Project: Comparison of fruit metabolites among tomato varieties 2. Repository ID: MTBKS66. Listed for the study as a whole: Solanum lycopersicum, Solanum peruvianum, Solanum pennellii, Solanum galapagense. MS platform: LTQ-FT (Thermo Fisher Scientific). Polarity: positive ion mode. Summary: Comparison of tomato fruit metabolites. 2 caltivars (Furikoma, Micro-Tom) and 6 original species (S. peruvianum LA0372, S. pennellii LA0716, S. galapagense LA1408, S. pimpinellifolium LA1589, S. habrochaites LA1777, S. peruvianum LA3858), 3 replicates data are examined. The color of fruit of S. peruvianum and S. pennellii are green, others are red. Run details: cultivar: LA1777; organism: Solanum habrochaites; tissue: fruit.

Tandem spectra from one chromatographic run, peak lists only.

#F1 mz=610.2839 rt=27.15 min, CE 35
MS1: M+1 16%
398.2643	100
449.3004	96
448.2588	49
397.2397	48
578.2089	38
195.0752	13
366.3083	12
437.2669	10
369.1351	10
236.1238	7
365.2451	7
368.2300	7
436.2792	6
593.2141	5
196.0431	5
592.2330	4
414.3123	3
237.2204	3

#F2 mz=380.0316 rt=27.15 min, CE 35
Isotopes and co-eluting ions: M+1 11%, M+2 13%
311.9562	100

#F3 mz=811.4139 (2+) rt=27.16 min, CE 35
736.7767	100
680.2107	48
737.4815	29
680.9976	16
1165.5437	16
788.3240	14
666.2253	12
722.7526	12
1164.6746	9
789.0552	8
1222.5022	8
794.0393	8
1066.4387	7
666.9018	5
728.1113	5
723.4291	5
802.0465	5
1166.4629	4
1221.4629	4
1065.4495	4
793.3170	4

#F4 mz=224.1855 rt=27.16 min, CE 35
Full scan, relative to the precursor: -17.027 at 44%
207.1581	100
208.0562	70
183.0222	49
196.9552	9
215.1228	9
195.8202	6
187.8764	4
200.9219	3

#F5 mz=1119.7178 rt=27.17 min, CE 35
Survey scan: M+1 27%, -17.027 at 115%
920.8400	100
1092.5693	82
738.4550	65
794.6294	62
853.3916	54
1101.2897	31
795.5581	28
1083.1359	28

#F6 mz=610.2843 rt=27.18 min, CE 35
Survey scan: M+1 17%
398.2250	100
449.1537	97
397.2148	43
448.1537	42
578.2607	38
195.1587	15
366.3111	13
437.2219	10
365.2408	9
369.1429	8
196.2022	7
236.1406	7
368.1931	7
436.1596	6
592.3203	5
577.4445	5
593.2780	4
237.2331	4
414.2935	3
224.2423	3

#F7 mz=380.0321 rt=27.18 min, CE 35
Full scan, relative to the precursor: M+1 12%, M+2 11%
311.9330	100

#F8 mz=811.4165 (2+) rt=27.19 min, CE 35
736.7608	100
680.5878	42
737.4562	33
679.9753	23
1165.4727	19
788.2892	19
722.7975	15
666.1962	13
789.1533	12
793.6624	11
1066.4783	8
1164.4969	8
1166.6384	6
1222.5134	6
728.1641	6
1065.4592	5
802.1337	5
1221.4691	4
723.4640	4
994.4178	3
681.4573	3
666.9092	3

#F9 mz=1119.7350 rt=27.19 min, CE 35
649.1586	100
955.4061	74
1087.6364	59
957.1327	56
795.2280	41
829.5073	21
987.7532	14

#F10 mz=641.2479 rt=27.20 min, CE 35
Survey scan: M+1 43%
623.1480	100
429.2587	27
613.3376	23
448.2941	8
609.4207	6
597.2376	6
397.2761	5
608.8051	4
614.3192	3

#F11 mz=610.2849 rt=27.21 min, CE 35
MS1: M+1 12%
449.2455	100
398.2655	99
448.2397	50
397.2504	46
578.2568	34
195.1058	16
366.1976	15
437.2765	13
369.3320	10
368.2601	7
236.1066	6
365.1985	6
196.1151	6
436.1869	6
592.2198	5
593.2534	5
577.4332	3
237.2160	3
174.0527	3

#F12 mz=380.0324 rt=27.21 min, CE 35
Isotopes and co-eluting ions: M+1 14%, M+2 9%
311.9217	100

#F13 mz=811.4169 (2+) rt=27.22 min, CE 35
736.7733	100
680.5361	50
737.4767	31
679.9047	21
722.8655	20
1165.4948	19
666.1137	17
788.2802	16
788.9552	12
793.7058	12
1222.5300	11
1164.4238	9
802.1945	7
1065.5253	7
1066.4928	7
666.7883	7
1166.5244	6
1223.5132	5
727.8276	4
995.4920	4
671.4599	3
1221.5674	3

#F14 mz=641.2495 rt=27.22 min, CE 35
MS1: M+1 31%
623.1086	100
613.3050	32
429.2728	28
448.2262	9
609.3444	9
397.1854	5
597.2478	5
614.3815	3

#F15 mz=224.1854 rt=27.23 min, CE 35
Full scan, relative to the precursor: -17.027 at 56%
208.1994	100
207.1687	80
183.0056	69
206.1061	12
210.1141	11
197.0333	10
188.1005	5
196.1041	5
190.0365	5
179.9841	4
159.0276	4
200.9821	4
160.9747	4
164.9938	3

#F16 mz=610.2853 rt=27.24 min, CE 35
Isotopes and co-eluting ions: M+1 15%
398.3002	100
449.2309	98
448.2416	53
397.1932	44
578.3437	31
195.0488	15
366.2178	13
369.2956	11
437.1733	10
436.2864	8
196.0727	7
236.1371	6
368.2633	5
365.1887	5
592.2866	5
237.1731	3
413.9908	3

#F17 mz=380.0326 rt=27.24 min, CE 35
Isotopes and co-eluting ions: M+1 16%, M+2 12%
311.9254	100

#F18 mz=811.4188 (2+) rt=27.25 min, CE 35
736.7520	100
680.2416	50
737.5791	27
788.4518	24
1165.4901	18
666.2756	16
680.9918	14
722.7563	12
1164.4895	10
1222.5723	8
794.1104	7
1066.4082	6
793.4561	6
1166.5198	5
1065.3533	5
995.4501	5
723.4182	4
727.6994	4
801.8130	4
728.4612	3

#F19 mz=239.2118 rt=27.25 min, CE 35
221.1389	100
203.2388	43
179.0810	21
197.8724	14
163.1263	12
219.8233	10
222.1891	10
197.1845	9
143.1873	9
167.9343	8
195.2311	8
181.0284	8
177.0286	8
183.0042	8
111.0114	6
203.9333	6
161.0840	6
174.9720	6
149.1314	6
226.9817	6
176.0503	3
105.1191	3

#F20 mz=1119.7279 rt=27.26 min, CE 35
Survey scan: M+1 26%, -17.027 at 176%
1073.2544	100
1101.8427	90
722.1129	66
1082.9817	18
901.5966	18

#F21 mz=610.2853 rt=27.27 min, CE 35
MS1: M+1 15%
398.2056	100
449.2233	96
448.1732	43
397.2230	41
578.2869	35
366.2891	14
195.0735	13
437.2064	13
436.2069	9
369.1794	8
236.1273	8
365.3152	7
592.3836	6
195.9974	5
368.1919	5
237.1666	4
593.2947	3
577.3867	3

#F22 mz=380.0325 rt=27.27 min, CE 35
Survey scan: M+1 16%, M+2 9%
311.9407	100

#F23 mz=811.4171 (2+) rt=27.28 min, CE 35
736.7781	100
680.2607	47
737.5182	37
788.5622	20
722.9992	18
680.9921	14
1165.5103	13
1222.5334	10
1164.5293	9
1066.4078	8
793.9988	8
666.4662	6
1166.5162	6
793.2242	5
728.0670	5
308.1854	5
802.0436	5
1065.4064	4
665.8162	4
995.7510	4
789.4343	3
1223.6490	3

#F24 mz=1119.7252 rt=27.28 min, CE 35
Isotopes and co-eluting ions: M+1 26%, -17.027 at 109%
838.5350	100
956.1133	86
795.3067	70
1091.6621	52
957.6368	46
1092.7100	42
1033.4570	40
1081.5840	38
729.7558	32

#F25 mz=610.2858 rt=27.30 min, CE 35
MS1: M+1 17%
449.2189	100
398.2764	99
397.2386	48
448.2353	39
578.3851	30
366.3466	13
369.3079	12
437.2388	11
195.0769	11
236.1948	7
196.1063	7
365.2639	6
592.3123	6
436.3307	5
368.1982	5
435.2580	4
237.1842	3
434.2633	3
593.2722	3

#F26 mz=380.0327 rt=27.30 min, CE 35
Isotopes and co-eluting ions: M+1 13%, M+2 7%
311.9107	100

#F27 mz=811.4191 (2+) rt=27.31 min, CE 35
736.9255	100
680.3474	56
788.5024	18
722.9504	15
1165.5852	15
666.5294	10
793.6043	8
1164.5337	8
1066.4155	8
737.9064	8
665.8266	6
728.0706	6
1222.4591	5
1166.5588	4
681.3774	4
995.3445	3

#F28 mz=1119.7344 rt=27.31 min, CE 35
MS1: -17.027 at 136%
957.9573	100
1061.6801	64
954.0404	50
974.8872	44
1102.9089	42
987.7935	40
957.2390	33
372.4479	32
1086.6411	28
972.0298	25
1007.6537	24
637.2030	21

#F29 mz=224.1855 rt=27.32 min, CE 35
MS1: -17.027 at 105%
207.0980	100
208.0683	75
183.0321	58
206.1520	15
197.0511	11
164.1853	5
210.1813	5
189.0268	5
196.1983	4
189.9917	3
160.9251	3

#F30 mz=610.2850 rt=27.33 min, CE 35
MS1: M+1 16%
398.2676	100
449.2457	98
397.2623	46
448.2409	42
578.2682	33
195.0936	15
366.3178	13
437.1834	12
369.2735	10
368.1244	8
436.2494	6
236.2114	6
365.2612	6
196.1129	6
592.3453	5
237.2556	4
593.2584	3

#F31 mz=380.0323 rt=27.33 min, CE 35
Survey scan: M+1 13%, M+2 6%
311.9555	100

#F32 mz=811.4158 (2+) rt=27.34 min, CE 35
736.7958	100
680.1876	50
737.4688	32
788.5712	24
680.9418	21
1165.5280	15
666.1727	14
722.7610	11
793.7248	10
1164.5654	8
1222.5516	8
1066.4916	8
1166.4945	6
728.1370	6
723.4590	5
667.0392	4
1221.4945	4
1065.5183	4
995.4770	3
801.8353	3
671.7313	3

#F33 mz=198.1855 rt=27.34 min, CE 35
97.0724	100
83.0744	96
81.0348	56
121.1543	51
93.1259	46
69.0642	46
107.0607	43
111.1512	40
79.0778	26
109.0538	21
86.0282	19
135.1619	15
85.0671	13
71.0817	10
142.1350	6
123.1339	6
152.1135	5
181.2355	5

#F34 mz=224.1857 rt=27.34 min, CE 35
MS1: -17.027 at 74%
207.1817	100
208.1180	55
183.0463	46
196.9995	8
181.8768	6
180.0680	5
189.1095	4
196.0665	4
161.1365	4

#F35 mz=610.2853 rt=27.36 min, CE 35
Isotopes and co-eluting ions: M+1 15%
398.2495	100
449.2224	91
448.2217	46
397.2618	41
578.2441	38
437.2180	14
195.0614	13
366.1976	11
369.1895	8
436.2288	8
196.1519	6
365.1947	6
236.2304	6
368.1307	5
237.1613	4
593.2661	3
592.3863	3

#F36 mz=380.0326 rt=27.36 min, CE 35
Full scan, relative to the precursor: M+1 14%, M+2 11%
311.9019	100

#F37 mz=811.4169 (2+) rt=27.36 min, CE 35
736.9323	100
680.2086	34
788.6310	19
680.9218	14
722.9713	13
1165.5173	13
1164.6836	7
666.1668	7
793.2339	6
1222.5100	6
794.0312	6
1066.4539	5
666.7914	4
1166.5583	4
1221.5227	4
728.5184	4
1065.4863	4
802.0989	3
737.8775	3

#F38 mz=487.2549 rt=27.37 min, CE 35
431.3465	100
477.9427	73
469.2231	66
470.2623	63
374.3521	54
367.2970	54
375.2897	42
475.4875	33
414.0456	29
433.0804	27
399.2888	24
393.3504	24
295.0178	21
305.9383	19
459.0980	18
259.3023	17
194.1829	16
468.5000	16
450.9960	15
455.3972	15
162.9601	13
239.1387	12

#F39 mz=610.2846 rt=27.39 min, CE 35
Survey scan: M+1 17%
449.1611	100
398.2830	85
397.2105	45
448.1860	40
578.4073	33
195.0926	14
369.2579	12
366.2275	10
437.2534	9
368.2418	8
577.7479	7
196.1009	6
436.1223	6
236.2537	6
365.1686	5
224.2226	4
593.3826	4
592.2828	4
348.3715	3
237.1683	3

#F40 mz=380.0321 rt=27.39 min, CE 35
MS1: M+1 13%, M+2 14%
311.9770	100
311.2467	12

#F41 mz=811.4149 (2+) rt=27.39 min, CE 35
737.0889	100
680.4733	46
736.4362	26
788.2825	20
1165.5469	18
723.0448	16
666.1877	11
679.8033	9
793.6506	9
1222.5867	9
1164.7151	7
1166.5277	6
1066.4448	6
788.9942	6
1065.3746	5
727.9568	5
802.1417	5
666.9294	4
1221.6848	4
1223.7139	3

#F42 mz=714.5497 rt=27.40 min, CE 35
573.5814	100
669.3862	61
696.3095	49
677.4601	43
544.1791	33
444.1366	32
660.1199	26
568.3012	23
542.4123	22
668.7304	21
303.9513	20
451.1893	18
470.2036	18
393.0500	17
672.4193	16
596.3351	16
267.0579	16
502.4429	15
463.9764	14
236.1447	13
458.1268	13
467.3743	10

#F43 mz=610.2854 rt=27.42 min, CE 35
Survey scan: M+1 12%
398.2106	100
449.1914	94
448.1945	46
397.1840	46
578.2411	31
195.0296	16
437.2759	12
366.2784	10
365.2302	8
369.2894	8
436.1754	7
368.2137	6
196.1720	5
236.1538	5
593.3618	5
577.3311	5
592.2582	3
237.2116	3

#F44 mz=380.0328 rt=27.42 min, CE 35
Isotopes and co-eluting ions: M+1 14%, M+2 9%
311.9467	100

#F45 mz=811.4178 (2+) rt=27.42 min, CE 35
736.7815	100
680.1992	52
737.4797	39
680.8585	19
723.0245	18
788.2996	17
1165.5155	17
666.1837	12
1164.7041	10
1066.4644	9
788.9214	9
793.7187	9
1166.5173	6
1222.5579	6
728.2569	6
995.5071	5
1065.3927	5
666.8511	4
802.1292	4
681.5345	4
1223.6541	3
1221.5415	3

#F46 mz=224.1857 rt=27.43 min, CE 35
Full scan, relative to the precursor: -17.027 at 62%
207.1118	100
208.0806	83
182.9725	56
206.1377	12
196.9552	9
200.9148	7
178.0302	6
210.1850	5
168.0999	4
188.0720	4

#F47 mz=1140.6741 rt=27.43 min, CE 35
1082.5273	100
1122.5466	40
1011.5814	4
1054.5574	3
1083.6000	3
1112.4470	3

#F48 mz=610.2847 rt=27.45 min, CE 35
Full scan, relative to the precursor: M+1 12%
398.2529	100
449.2172	98
397.2665	43
448.1839	42
578.2690	32
195.0826	15
366.2682	12
437.1653	11
369.3439	11
368.3613	7
436.2567	7
236.1757	6
365.2142	5
196.1355	5
237.2320	4
577.5489	4
592.1824	3
435.2641	3

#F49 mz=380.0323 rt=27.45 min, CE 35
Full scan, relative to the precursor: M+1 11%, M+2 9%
311.9833	100

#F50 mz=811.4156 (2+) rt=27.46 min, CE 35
736.9966	100
680.3877	57
788.4665	17
1165.4946	16
666.5446	13
736.3061	10
722.8314	10
793.8104	9
1164.4636	8
1066.4609	7
1222.5811	6
728.1301	6
1166.5161	5
723.4711	4
1065.5038	4
995.3574	4
802.0692	4
1221.5308	4
665.8326	3
737.9120	3
994.4595	3

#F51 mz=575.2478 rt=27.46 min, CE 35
374.9911	100
393.0557	51
249.1385	21
231.2492	10
557.1079	8
539.1299	8
351.1319	8

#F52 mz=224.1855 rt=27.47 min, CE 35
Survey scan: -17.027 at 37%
206.9881	100
208.0683	81
183.0781	43
159.1827	7
159.9272	7
193.0163	5
194.1701	4
161.1073	4

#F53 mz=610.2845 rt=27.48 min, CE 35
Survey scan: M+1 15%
398.2281	100
449.1891	95
397.1596	43
448.1922	41
578.3489	37
195.0626	13
437.2662	11
366.2344	11
365.2421	8
369.2153	8
368.3722	8
236.1322	7
436.2739	7
237.2195	5
196.1776	5
593.3644	4
337.2521	3

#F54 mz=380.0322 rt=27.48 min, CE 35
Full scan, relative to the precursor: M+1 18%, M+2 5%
311.9540	100

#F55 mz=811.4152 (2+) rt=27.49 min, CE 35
736.7548	100
680.2167	51
737.4994	32
1165.4886	21
680.9844	19
666.1460	17
788.4255	17
722.9494	16
793.6205	11
1164.4760	9
1222.6123	9
1066.5643	8
1166.4661	7
802.1165	6
727.9913	6
1221.7830	4
666.8746	4
995.4474	4
1065.3604	4
794.3487	4

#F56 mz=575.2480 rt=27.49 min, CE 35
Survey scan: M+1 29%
375.1434	100
392.9918	35
249.0916	28
557.1209	11
231.2165	11
351.0417	9
291.0724	7
539.0641	6
202.9967	6
273.0655	6
521.2283	6

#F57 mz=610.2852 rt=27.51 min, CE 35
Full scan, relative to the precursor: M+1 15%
398.2395	100
449.1902	90
448.2321	50
397.2505	45
578.4182	23
195.0913	14
577.8049	13
366.3104	12
437.2493	11
369.2827	10
436.1503	8
365.2222	8
236.1229	7
368.2016	6
196.0890	6
592.2451	5
237.2295	4
435.2063	3

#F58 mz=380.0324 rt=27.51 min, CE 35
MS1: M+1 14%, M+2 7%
311.9648	100

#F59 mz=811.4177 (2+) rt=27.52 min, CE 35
736.7412	100
680.2483	45
737.5172	33
788.3362	15
1165.5095	14
722.7933	13
680.9585	13
666.1655	11
793.5457	11
789.0168	9
1222.5273	9
1164.5269	9
728.0124	8
802.0607	6
667.0223	5
723.5761	5
1066.4635	4
995.3881	3
794.5397	3
1166.4580	3
1065.6538	3
994.4377	3

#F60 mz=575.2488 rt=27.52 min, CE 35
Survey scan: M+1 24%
375.0740	100
393.1417	44
249.2411	16
539.0780	10
291.2994	9
557.1338	9
231.1256	9
374.3787	8
203.1507	6
392.2971	5
350.9539	4
521.0434	3

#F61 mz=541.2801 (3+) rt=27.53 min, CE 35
736.5241	100
491.2990	12
509.7137	8
525.6094	4
679.9973	4
497.8355	3

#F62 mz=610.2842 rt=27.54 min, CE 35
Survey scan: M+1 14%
398.2225	100
449.3263	97
448.2014	55
397.3000	53
578.3408	37
195.0630	14
437.2717	13
366.2798	12
369.2394	11
365.2654	10
368.3415	9
436.2371	9
236.1764	8
593.3600	5
196.1223	5
237.2406	5

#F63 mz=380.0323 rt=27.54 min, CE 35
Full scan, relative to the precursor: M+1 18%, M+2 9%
311.9537	100
